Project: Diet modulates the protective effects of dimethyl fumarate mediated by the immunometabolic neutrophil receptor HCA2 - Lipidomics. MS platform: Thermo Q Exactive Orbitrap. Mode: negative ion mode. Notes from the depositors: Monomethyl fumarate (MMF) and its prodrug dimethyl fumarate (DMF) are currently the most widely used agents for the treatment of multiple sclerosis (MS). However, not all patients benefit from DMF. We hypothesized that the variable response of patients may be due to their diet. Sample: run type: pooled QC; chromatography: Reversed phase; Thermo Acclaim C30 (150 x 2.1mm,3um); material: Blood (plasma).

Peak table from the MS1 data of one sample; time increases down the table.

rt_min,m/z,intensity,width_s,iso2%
33.35,674.726,3.2e4,60,-
33.46,634.889,3.8e4,15,-
33.54,1154.928,3.1e4,145,-
33.61,666.369,9.2e4,457,-
33.61,733.463,7.0e4,285,-
33.61,762.490,4.5e4,36,-
33.61,929.820,3.1e4,6,-
33.63,770.520,1.1e5,112,-
33.63,793.840,4.9e4,25,-
33.63,672.411,4.2e4,21,-
33.63,572.853,3.1e4,48,-
33.63,729.512,3.1e4,100,-
33.63,599.882,3.0e4,56,-
33.80,894.844,3.9e4,109,-
33.80,1066.809,3.3e4,32,-
33.94,694.400,6.9e4,575,-
33.94,707.824,3.4e4,61,-
33.94,656.716,3.3e4,53,-
33.97,428.070,7.2e4,387,-
33.97,659.398,6.8e4,80,-
33.97,690.449,6.2e4,12,-
33.97,728.474,4.3e4,150,-
33.97,756.504,3.6e4,44,-
33.97,746.512,3.1e4,32,-
33.99,676.397,2.7e5,576,-
33.99,714.458,1.8e5,577,17
33.99,648.366,1.7e5,36,40
33.99,732.460,1.6e5,68,-
33.99,760.491,1.1e5,44,-
33.99,705.432,1.1e5,36,-
33.99,700.479,9.4e4,42,-
33.99,816.554,8.3e4,8,-
33.99,706.427,8.1e4,447,-
33.99,728.510,6.7e4,56,-
33.99,734.458,6.5e4,34,-
33.99,826.584,6.2e4,39,-
33.99,679.397,5.8e4,52,-
33.99,696.397,5.4e4,66,-
33.99,667.372,4.9e4,45,-
33.99,854.615,4.8e4,10,-
33.99,790.522,4.0e4,12,-
33.99,1046.747,3.7e4,194,-
33.99,872.617,3.7e4,19,-
33.99,692.448,3.0e4,52,-
34.08,702.877,3.3e4,25,-
34.21,634.889,4.6e4,10,-
34.25,840.873,2.9e4,71,-
34.52,1003.833,3.4e4,64,-
34.52,1326.731,3.1e4,144,-
34.58,770.864,3.1e4,36,-
34.63,570.834,3.8e4,24,-
34.65,827.586,3.9e4,29,-
34.86,758.868,6.0e4,8,-
34.86,690.881,4.1e4,19,-
34.90,901.851,3.0e4,75,-
35.02,1079.829,3.4e4,157,-
35.04,1215.803,3.1e4,18,-
35.06,930.835,3.7e4,74,-
35.06,1037.826,3.3e4,51,-
35.10,1340.750,3.0e4,25,-
35.19,969.839,3.0e4,47,-
35.25,866.834,3.0e4,192,-
35.28,702.877,4.2e4,10,-
35.35,935.845,3.1e4,53,-
35.37,804.818,3.2e4,77,-
35.40,575.864,4.9e4,158,-
35.40,844.585,4.7e4,40,-
35.40,690.413,4.3e4,40,-
35.40,929.819,3.4e4,24,-
35.42,704.429,1.9e5,523,-
35.42,678.395,1.1e5,147,-
35.42,788.523,8.6e4,115,-
35.42,743.492,6.4e4,148,-
35.42,656.716,3.2e4,24,-
35.42,688.430,3.1e4,192,-
35.42,1108.894,3.0e4,25,-
35.42,718.445,3.0e4,94,-
35.44,672.446,4.9e4,155,-
35.44,701.481,3.9e4,31,-
35.44,882.646,3.4e4,36,-
35.57,722.431,5.0e4,150,-
35.59,553.840,8.2e4,5,-
35.59,638.337,6.8e4,21,-
35.59,638.822,5.7e4,161,-
35.59,553.804,4.4e4,12,-
35.59,662.418,4.0e4,68,-
35.59,465.787,3.5e4,23,-
35.59,497.813,3.3e4,19,-
35.59,900.649,3.3e4,111,-
35.59,688.741,3.3e4,44,-
35.59,701.776,3.2e4,24,-
35.59,691.452,3.2e4,148,-
35.59,555.840,3.1e4,16,-
35.59,639.837,3.1e4,15,-
35.59,1665.958,3.0e4,16,-
35.68,1134.795,3.1e4,19,-
35.68,1182.723,3.1e4,31,-
35.70,1051.777,3.0e4,25,-
35.75,1201.783,3.5e4,26,-
35.78,528.816,2.9e4,96,-
35.80,725.853,5.2e4,287,-
36.09,589.880,4.8e4,335,-
36.09,924.787,3.4e4,63,-
36.09,1114.734,3.1e4,68,-
36.09,651.366,2.9e4,91,-
36.11,978.760,3.8e4,255,-
36.11,752.460,3.5e4,59,-
36.13,686.426,2.4e5,42,-
36.13,438.099,9.7e4,539,-
36.13,789.526,4.5e4,116,-
36.13,929.817,3.7e4,15,-
36.13,845.589,3.1e4,11,-
36.13,1221.018,3.0e4,40,-
36.15,658.395,1.6e5,147,-
36.15,742.489,1.4e5,473,-
36.15,640.334,3.7e4,84,-
36.15,900.648,3.1e4,23,-
36.33,997.807,3.4e4,9,-
36.42,657.867,6.3e4,493,-
36.46,1059.801,3.0e4,8,-
36.48,1204.776,3.9e4,36,-
36.53,1003.830,3.9e4,5,-
36.53,1154.927,2.9e4,52,-
36.66,643.852,7.9e4,572,-
36.68,571.850,2.4e5,12,-
36.68,352.853,2.2e5,9,-
36.68,557.834,1.6e5,5,-
36.68,366.869,1.6e5,9,-
36.68,420.841,1.5e5,13,-
36.68,434.857,9.9e4,46,-
36.68,551.784,9.8e4,5,-
36.68,1465.969,9.2e4,12,-
36.68,711.840,8.9e4,504,-
36.68,567.855,7.8e4,7,-
36.68,1565.964,7.8e4,14,-
36.68,500.785,7.5e4,65,-
36.68,779.827,6.6e4,519,-
36.68,488.829,6.6e4,9,-
36.68,624.805,5.6e4,71,-
36.68,915.802,5.2e4,94,-
36.73,1146.814,3.9e5,9,-
36.73,1214.801,3.7e5,9,-
36.73,833.862,3.6e5,9,-
36.73,1098.803,3.2e5,8,-
36.73,1350.775,3.1e5,10,-
36.73,1404.745,3.1e5,9,-
36.73,1030.817,3.0e5,9,-
36.73,935.843,2.9e5,10,-
36.73,1282.787,2.8e5,9,-
36.73,969.838,2.8e5,10,-
36.73,901.849,2.7e5,10,-
36.73,765.874,2.7e5,9,-
36.73,1336.757,2.7e5,9,-
36.73,867.856,2.7e5,9,-
36.73,1343.764,2.6e5,10,-
36.73,1037.826,2.6e5,8,-
36.73,1003.831,2.5e5,9,-
36.73,1105.812,2.4e5,8,-
36.73,1207.794,2.3e5,8,-
36.73,894.842,2.3e5,9,-
36.73,1071.818,2.2e5,10,-
36.73,1418.763,2.2e5,9,-
36.73,1166.789,2.1e5,8,-
36.73,962.828,2.1e5,9,-
36.73,1173.802,2.1e5,9,-
36.73,1486.748,2.0e5,12,-
36.73,826.854,2.0e5,9,-
36.73,731.881,1.9e5,9,-
36.73,466.938,1.9e5,9,-
36.73,758.866,1.9e5,9,-
36.73,316.947,1.9e5,12,-
36.73,384.935,1.8e5,13,-
36.73,752.904,1.8e5,9,-
36.73,1540.715,1.8e5,12,-
36.73,799.868,1.7e5,9,-
36.73,1044.835,1.7e5,12,-
36.73,820.892,1.7e5,9,-
36.73,1241.786,1.7e5,10,-
36.73,1472.734,1.6e5,10,-
36.73,684.916,1.6e5,9,-
36.73,1112.820,1.6e5,8,-
36.73,976.847,1.5e5,10,-
36.73,1411.755,1.4e5,9,-
36.73,908.858,1.3e5,7,-
36.73,1554.734,1.3e5,12,-
36.73,1024.857,1.3e5,9,-
36.73,690.879,1.3e5,9,-
36.73,888.881,1.3e5,10,-
36.73,1234.778,1.2e5,9,-
36.73,1310.768,1.2e5,10,-
36.73,956.869,1.2e5,13,-
36.73,1513.734,1.1e5,8,-
36.73,697.887,1.1e5,9,-
36.73,616.930,1.1e5,176,-
36.73,1072.317,1.1e5,12,-
36.73,997.322,1.1e5,12,-
36.73,963.331,1.1e5,9,-
36.73,383.982,1.1e5,13,-
36.73,840.871,1.1e5,12,-
36.73,458.001,9.6e4,13,-
